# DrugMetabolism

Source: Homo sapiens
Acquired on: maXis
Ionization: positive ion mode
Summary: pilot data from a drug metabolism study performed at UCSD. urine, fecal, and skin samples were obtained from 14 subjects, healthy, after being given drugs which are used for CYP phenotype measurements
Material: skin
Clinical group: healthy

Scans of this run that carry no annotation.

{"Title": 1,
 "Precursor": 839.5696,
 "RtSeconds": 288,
 "peak_list": [[819.5992, 1], [835.6169, 2], [836.6169, 2], [837.5529, 3], [839.5695, 100]]}

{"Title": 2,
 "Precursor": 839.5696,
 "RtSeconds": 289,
 "peak_list": [[835.6156, 2], [836.6237, 1], [837.5502, 2], [839.5694, 100]]}

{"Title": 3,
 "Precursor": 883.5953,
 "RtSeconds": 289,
 "peak_list": [[879.6403, 2], [880.6447, 2], [881.5286, 1], [881.5897, 1], [883.5958, 100]]}

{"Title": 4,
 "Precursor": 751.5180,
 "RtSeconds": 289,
 "peak_list": [[747.5583, 1], [748.5558, 1], [749.5027, 3], [751.5177, 100]]}

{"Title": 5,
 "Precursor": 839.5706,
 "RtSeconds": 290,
 "peak_list": [[133.0809, 1], [835.6180, 2], [836.6196, 1], [837.5510, 2], [839.5699, 100]]}

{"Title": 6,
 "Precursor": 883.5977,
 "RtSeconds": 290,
 "peak_list": [[879.6460, 2], [880.6524, 1], [881.5234, 1], [881.5813, 1], [883.5951, 100]]}

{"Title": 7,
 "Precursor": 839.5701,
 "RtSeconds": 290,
 "peak_list": [[835.6149, 2], [836.6243, 1], [837.5533, 2], [839.5698, 100]]}

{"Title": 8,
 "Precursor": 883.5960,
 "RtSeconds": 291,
 "peak_list": [[862.6266, 1], [879.6500, 3], [880.6429, 2], [881.5872, 1], [883.5956, 100]]}

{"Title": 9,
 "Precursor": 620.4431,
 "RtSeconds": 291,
 "peak_list": [[477.9924, 2], [540.0067, 4], [558.0209, 2], [617.4210, 7], [618.4249, 3], [620.4423, 100]]}

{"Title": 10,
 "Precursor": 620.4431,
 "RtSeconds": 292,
 "peak_list": [[477.9865, 2], [540.0040, 4], [617.4278, 2], [618.4247, 2], [620.4425, 100]]}

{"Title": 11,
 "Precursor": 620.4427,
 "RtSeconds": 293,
 "peak_list": [[540.0026, 2], [617.4265, 2], [620.4424, 100]]}

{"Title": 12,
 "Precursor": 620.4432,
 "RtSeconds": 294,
 "peak_list": [[540.0070, 2], [620.4429, 100]]}

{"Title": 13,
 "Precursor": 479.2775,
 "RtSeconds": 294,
 "peak_list": [[136.9968, 51], [193.0600, 22], [219.0048, 100], [275.0685, 27], [293.0784, 30], [349.1404, 65], [405.2028, 41], [423.2099, 21], [465.3790, 21], [479.2766, 72]]}

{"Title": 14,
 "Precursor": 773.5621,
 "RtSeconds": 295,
 "peak_list": [[89.0545, 34], [133.0825, 69], [177.1101, 54], [183.2103, 16], [221.1378, 19], [265.1649, 13], [271.2634, 22], [315.2880, 15], [591.3628, 12], [773.5627, 100]]}

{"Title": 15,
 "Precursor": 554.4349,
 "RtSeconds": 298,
 "peak_list": [[85.0959, 11], [89.0546, 53], [133.0825, 100], [177.1099, 55], [183.2083, 20], [221.1374, 16], [271.2627, 18], [315.2903, 14], [371.2275, 38], [554.4348, 28]]}

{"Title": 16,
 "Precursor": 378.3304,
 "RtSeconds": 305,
 "peak_list": [[85.0965, 7], [89.0545, 46], [107.0659, 5], [133.0829, 42], [151.0942, 10], [177.1102, 14], [183.2105, 6], [195.1213, 100], [196.1236, 9], [378.3310, 11]]}

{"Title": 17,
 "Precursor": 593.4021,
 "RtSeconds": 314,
 "peak_list": [[393.3508, 3], [411.3620, 100], [412.3659, 24], [413.3682, 4], [429.3734, 5], [590.4311, 10], [591.4310, 7], [593.4030, 25]]}

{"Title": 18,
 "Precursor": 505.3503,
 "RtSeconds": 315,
 "peak_list": [[101.0541, 1], [247.2098, 1], [337.1624, 1], [377.1915, 1], [471.3494, 1], [485.3321, 1], [501.3757, 1], [502.3800, 40], [503.3814, 9], [505.3501, 100]]}

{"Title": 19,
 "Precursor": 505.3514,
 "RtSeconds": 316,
 "peak_list": [[113.0899, 1], [207.0980, 1], [355.2982, 1], [489.3571, 1], [501.3739, 1], [502.3033, 2], [502.3788, 22], [503.3474, 2], [503.3832, 7], [505.3510, 100]]}

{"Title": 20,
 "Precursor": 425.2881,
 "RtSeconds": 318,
 "peak_list": [[423.2776, 1], [425.2879, 100]]}

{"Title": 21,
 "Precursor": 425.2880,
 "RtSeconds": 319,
 "peak_list": [[180.9920, 1], [203.1761, 1], [393.3555, 1], [423.2812, 1], [425.2873, 100]]}

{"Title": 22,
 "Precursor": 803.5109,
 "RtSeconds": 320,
 "peak_list": [[184.0875, 1], [284.2668, 1], [799.4568, 1], [799.5099, 1], [799.5856, 2], [800.4659, 1], [800.5233, 2], [800.5806, 1], [801.5452, 3], [803.5125, 100]]}

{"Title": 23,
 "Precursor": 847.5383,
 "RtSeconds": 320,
 "peak_list": [[125.0925, 2], [133.0843, 3], [184.0741, 1], [283.2632, 5], [369.2914, 2], [843.5852, 4], [844.5140, 3], [844.5751, 4], [845.5436, 3], [847.5383, 100]]}

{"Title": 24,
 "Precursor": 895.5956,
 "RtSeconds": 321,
 "peak_list": [[133.0816, 1], [283.2699, 2], [413.3875, 1], [891.5758, 4], [892.5664, 3], [893.5109, 1], [893.5535, 2], [893.6169, 3], [894.0157, 1], [895.5952, 100]]}

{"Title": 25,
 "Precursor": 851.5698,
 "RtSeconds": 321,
 "peak_list": [[283.2602, 1], [284.2672, 1], [425.3275, 1], [847.5364, 5], [847.6243, 2], [848.5438, 5], [849.0491, 1], [849.5515, 4], [850.0256, 1], [851.5685, 100]]}

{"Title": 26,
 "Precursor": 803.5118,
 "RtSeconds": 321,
 "peak_list": [[283.2651, 16], [487.2994, 3], [503.2932, 5], [799.5827, 6], [800.4904, 5], [800.5452, 10], [800.6003, 6], [801.4642, 4], [801.5538, 7], [803.5107, 100]]}

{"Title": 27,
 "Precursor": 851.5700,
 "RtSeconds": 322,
 "peak_list": [[283.2672, 1], [284.2671, 1], [830.5895, 1], [847.5383, 3], [847.6156, 2], [848.5403, 3], [849.5845, 5], [850.0081, 1], [851.5687, 100]]}

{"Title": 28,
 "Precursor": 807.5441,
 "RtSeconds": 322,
 "peak_list": [[283.2633, 2], [284.2678, 1], [483.3782, 1], [803.5141, 3], [803.5925, 2], [804.5190, 4], [805.4678, 1], [805.5272, 2], [805.5590, 3], [807.5422, 100]]}

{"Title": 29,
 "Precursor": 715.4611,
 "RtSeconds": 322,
 "peak_list": [[385.7689, 4], [395.2420, 4], [415.2420, 6], [469.3244, 4], [711.3868, 4], [712.3171, 5], [712.4631, 8], [713.4695, 16], [713.9142, 5], [715.4634, 100]]}

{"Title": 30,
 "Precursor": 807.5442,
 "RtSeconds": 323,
 "peak_list": [[283.2686, 1], [293.2064, 1], [365.1395, 1], [803.5120, 3], [803.5717, 2], [804.5253, 3], [804.5991, 2], [804.9784, 1], [805.5570, 3], [807.5447, 100]]}

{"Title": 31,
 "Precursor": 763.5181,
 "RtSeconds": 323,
 "peak_list": [[283.2619, 1], [284.2659, 1], [759.5143, 2], [760.4816, 2], [760.5359, 1], [760.9642, 1], [761.5334, 4], [763.5181, 100]]}

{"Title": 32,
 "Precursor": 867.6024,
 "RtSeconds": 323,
 "peak_list": [[551.3223, 13], [552.3242, 4], [553.3188, 1], [863.5053, 2], [863.5849, 3], [863.6485, 1], [864.5100, 1], [864.5745, 2], [864.6346, 2], [867.6001, 100]]}

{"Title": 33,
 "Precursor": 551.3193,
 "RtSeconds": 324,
 "peak_list": [[133.0831, 1], [421.1820, 1], [449.2573, 2], [451.2636, 1], [477.2471, 3], [478.2487, 1], [548.3818, 1], [549.3077, 8], [549.3737, 3], [551.3216, 100]]}

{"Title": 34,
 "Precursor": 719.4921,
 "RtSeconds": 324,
 "peak_list": [[715.4744, 1], [715.5252, 1], [715.9669, 1], [716.4600, 2], [716.5147, 1], [716.9681, 1], [717.3875, 1], [717.4642, 2], [717.5099, 4], [719.4910, 100]]}

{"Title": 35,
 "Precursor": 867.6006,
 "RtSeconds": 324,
 "peak_list": [[519.3220, 3], [551.3182, 31], [552.3226, 11], [863.5298, 6], [863.6001, 6], [864.5211, 7], [864.5991, 8], [865.5506, 4], [865.6070, 3], [867.6028, 100]]}

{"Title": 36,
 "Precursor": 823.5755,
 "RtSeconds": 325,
 "peak_list": [[167.1059, 2], [513.3510, 2], [819.5020, 5], [819.5813, 6], [820.5054, 6], [820.5697, 8], [821.5034, 5], [821.5648, 5], [821.9911, 2], [823.5761, 100]]}

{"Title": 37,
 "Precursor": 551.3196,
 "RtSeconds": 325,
 "peak_list": [[147.1156, 6], [297.2724, 6], [449.2566, 6], [477.2513, 8], [548.3635, 9], [548.4102, 8], [549.3053, 23], [549.3789, 19], [549.4267, 6], [551.3206, 100]]}

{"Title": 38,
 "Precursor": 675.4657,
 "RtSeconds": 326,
 "peak_list": [[117.0872, 2], [193.1230, 2], [337.1064, 9], [365.1346, 13], [366.1369, 2], [672.4427, 12], [672.5031, 2], [672.9418, 3], [673.4762, 17], [675.4655, 100]]}

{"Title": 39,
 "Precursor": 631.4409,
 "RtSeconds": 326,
 "peak_list": [[283.2652, 1], [284.2686, 1], [365.1346, 2], [427.3624, 1], [443.3406, 1], [628.3984, 3], [628.4600, 3], [629.3922, 3], [629.4554, 13], [631.4387, 100]]}

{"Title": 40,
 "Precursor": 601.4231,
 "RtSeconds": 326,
 "peak_list": [[117.0875, 97], [175.1297, 95], [186.1232, 100], [215.1430, 63], [244.1626, 44], [273.1878, 55], [523.4176, 38], [527.2461, 38], [599.4197, 96], [601.4245, 59]]}

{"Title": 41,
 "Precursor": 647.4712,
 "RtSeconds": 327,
 "peak_list": [[337.1032, 3], [338.1093, 1], [644.4575, 1], [645.4418, 1], [647.4708, 100]]}

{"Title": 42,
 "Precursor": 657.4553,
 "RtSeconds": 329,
 "peak_list": [[375.1998, 1], [654.5142, 1], [655.3875, 1], [655.4548, 2], [657.4553, 100]]}

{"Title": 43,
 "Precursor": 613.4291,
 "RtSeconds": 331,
 "peak_list": [[277.2144, 1], [371.1053, 1], [599.4316, 1], [609.8591, 1], [610.3203, 1], [610.4515, 1], [610.5851, 1], [611.4207, 5], [611.9098, 2], [613.4283, 100]]}

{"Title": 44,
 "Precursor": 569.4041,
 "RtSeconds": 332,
 "peak_list": [[89.0531, 2], [105.0312, 2], [420.2327, 1], [550.4097, 1], [555.4191, 1], [566.6317, 1], [567.3213, 2], [567.3820, 3], [567.4162, 4], [569.4024, 100]]}

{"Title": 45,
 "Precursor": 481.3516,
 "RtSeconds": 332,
 "peak_list": [[173.1076, 1], [183.0999, 1], [461.3639, 1], [463.4196, 1], [464.3736, 5], [465.3750, 2], [478.3548, 2], [479.3250, 2], [479.3695, 1], [481.3538, 100]]}

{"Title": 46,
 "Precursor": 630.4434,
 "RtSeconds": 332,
 "peak_list": [[99.0753, 41], [117.0869, 60], [175.1324, 55], [186.1231, 100], [215.1434, 34], [233.1784, 38], [273.1929, 39], [389.2471, 43], [621.4241, 26], [627.4374, 47]]}

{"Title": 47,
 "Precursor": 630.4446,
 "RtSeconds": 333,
 "peak_list": [[81.0255, 32], [117.0871, 61], [157.1009, 33], [186.1232, 100], [215.1440, 53], [244.1648, 59], [273.1813, 23], [425.3783, 26], [627.4462, 62], [630.4476, 28]]}

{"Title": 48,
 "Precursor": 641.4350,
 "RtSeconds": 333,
 "peak_list": [[133.0835, 3], [273.1857, 2], [311.2919, 2], [325.2008, 9], [326.2120, 2], [337.1036, 7], [638.4373, 6], [638.9590, 2], [639.4561, 7], [641.4340, 100]]}

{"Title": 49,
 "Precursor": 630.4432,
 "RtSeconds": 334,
 "peak_list": [[81.0255, 31], [117.0872, 49], [157.1020, 32], [175.1336, 45], [186.1209, 100], [215.1436, 88], [233.1761, 30], [244.1675, 62], [389.2516, 30], [627.4384, 38]]}

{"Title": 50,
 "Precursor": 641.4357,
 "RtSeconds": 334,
 "peak_list": [[177.1140, 4], [244.1692, 3], [325.2085, 9], [337.1063, 9], [465.3837, 3], [638.4310, 3], [639.3927, 6], [639.4525, 13], [639.5162, 3], [641.4350, 100]]}

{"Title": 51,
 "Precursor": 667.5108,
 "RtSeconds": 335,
 "peak_list": [[311.2878, 4], [365.1376, 5], [371.2020, 4], [445.3088, 14], [446.3248, 3], [663.8715, 5], [664.4688, 16], [664.9113, 4], [665.4368, 100], [667.5104, 93]]}

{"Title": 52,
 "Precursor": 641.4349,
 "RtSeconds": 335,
 "peak_list": [[157.1215, 4], [175.1303, 8], [177.1093, 5], [311.2894, 6], [325.1996, 18], [337.1009, 15], [425.3474, 5], [639.3510, 5], [639.4596, 23], [641.4366, 100]]}

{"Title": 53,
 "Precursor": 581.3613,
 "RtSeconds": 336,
 "peak_list": [[101.0556, 10], [102.0587, 3], [311.2960, 9], [323.0869, 4], [577.3892, 5], [578.3868, 31], [578.4443, 3], [578.6556, 6], [579.3917, 30], [581.3605, 100]]}

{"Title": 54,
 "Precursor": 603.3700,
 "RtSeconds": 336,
 "peak_list": [[175.1286, 7], [261.1075, 7], [311.2967, 18], [411.3615, 7], [443.3548, 7], [600.4503, 46], [600.8838, 8], [601.3171, 10], [601.4397, 55], [603.3753, 100]]}

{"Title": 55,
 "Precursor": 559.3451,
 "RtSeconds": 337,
 "peak_list": [[133.0847, 5], [171.0282, 9], [243.0126, 7], [311.2963, 14], [377.3274, 4], [556.3433, 7], [556.4189, 27], [557.3661, 11], [557.4132, 16], [559.3476, 100]]}

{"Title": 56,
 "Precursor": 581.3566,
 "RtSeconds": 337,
 "peak_list": [[133.0815, 8], [311.2905, 11], [437.2242, 8], [438.2327, 9], [563.4518, 8], [578.3878, 79], [579.3973, 38], [579.4587, 15], [579.6613, 10], [581.3516, 100]]}

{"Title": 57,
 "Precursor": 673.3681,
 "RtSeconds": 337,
 "peak_list": [[365.1373, 10], [407.2091, 7], [408.1959, 4], [617.3139, 5], [657.4676, 5], [669.5104, 5], [670.4572, 37], [670.9550, 41], [671.4700, 30], [673.3681, 100]]}

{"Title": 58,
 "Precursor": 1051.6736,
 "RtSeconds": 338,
 "peak_list": [[311.2919, 2], [312.3054, 2], [970.0937, 2], [1047.6530, 5], [1047.7301, 2], [1048.6041, 3], [1048.6525, 3], [1048.7346, 3], [1049.6763, 3], [1051.6743, 100]]}

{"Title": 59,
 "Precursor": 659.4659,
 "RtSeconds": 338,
 "peak_list": [[115.0702, 36], [117.0868, 56], [157.1033, 59], [175.1291, 71], [186.1212, 95], [215.1408, 33], [233.1718, 36], [244.1678, 76], [656.4619, 35], [657.4602, 100]]}

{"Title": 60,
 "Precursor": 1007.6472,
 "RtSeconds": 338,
 "peak_list": [[117.0897, 1], [311.2967, 3], [491.3305, 1], [505.3622, 1], [995.6587, 1], [1003.6592, 6], [1003.7209, 4], [1004.6074, 4], [1005.6570, 5], [1007.6472, 100]]}
